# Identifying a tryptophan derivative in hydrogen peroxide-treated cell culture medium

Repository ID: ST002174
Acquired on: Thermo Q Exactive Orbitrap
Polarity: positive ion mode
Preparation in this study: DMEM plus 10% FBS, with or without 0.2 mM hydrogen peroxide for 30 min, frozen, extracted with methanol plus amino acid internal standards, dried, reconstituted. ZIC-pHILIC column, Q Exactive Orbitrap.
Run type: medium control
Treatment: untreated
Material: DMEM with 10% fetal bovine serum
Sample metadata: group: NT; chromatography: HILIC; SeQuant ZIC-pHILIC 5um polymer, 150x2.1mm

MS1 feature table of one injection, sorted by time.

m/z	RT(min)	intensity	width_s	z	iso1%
234.869	26.17	5.5e4	22	-	-
266.865	26.20	7.2e4	18	-	-
196.868	26.20	3.1e4	22	-	-
146.925	26.24	3.6e4	25	-	-
300.840	26.24	2.8e4	17	-	-
184.920	26.27	7.4e4	26	-	-
124.041	26.27	6.7e4	25	-	-
178.903	26.27	5.2e4	30	-	-
202.918	26.29	4.4e4	25	-	-
180.894	26.31	3.5e4	28	-	-
218.895	26.36	6.4e4	30	-	-
209.068	26.38	5.9e4	65	-	-
250.891	26.38	4.8e4	29	-	-
78.956	26.43	1.8e5	14	-	-
124.041	26.43	6.8e4	11	-	-
185.127	26.45	3.2e4	131	-	-
212.039	26.52	5.7e4	12	-	-
234.917	26.61	4.9e4	99	-	-
168.946	26.63	6.2e4	165	-	-
139.050	26.63	6.1e4	89	-	-
175.119	26.77	4.5e4	140	-	-
359.239	26.77	2.7e4	159	-	-
124.041	27.42	8.8e4	24	-	-
212.038	27.54	6.8e4	24	-	-
213.094	27.67	2.6e4	26	-	-
212.151	27.93	6.7e4	17	-	-
212.039	28.16	7.1e4	11	-	-
124.041	28.18	8.8e4	35	-	-
124.041	28.36	7.4e4	8	-	-
212.038	28.55	6.7e4	7	-	-
212.152	28.66	5.5e4	22	-	-
124.041	28.76	8.2e4	26	-	-
212.150	28.80	6.9e4	37	-	-
212.038	28.85	7.0e4	25	-	-
212.039	29.17	7.1e4	37	-	-
212.038	29.47	7.3e4	25	-	-
124.041	29.59	8.6e4	57	-	-
213.095	29.59	3.0e4	14	-	-
212.149	29.68	6.5e4	24	-	-
212.039	29.89	7.5e4	12	-	-
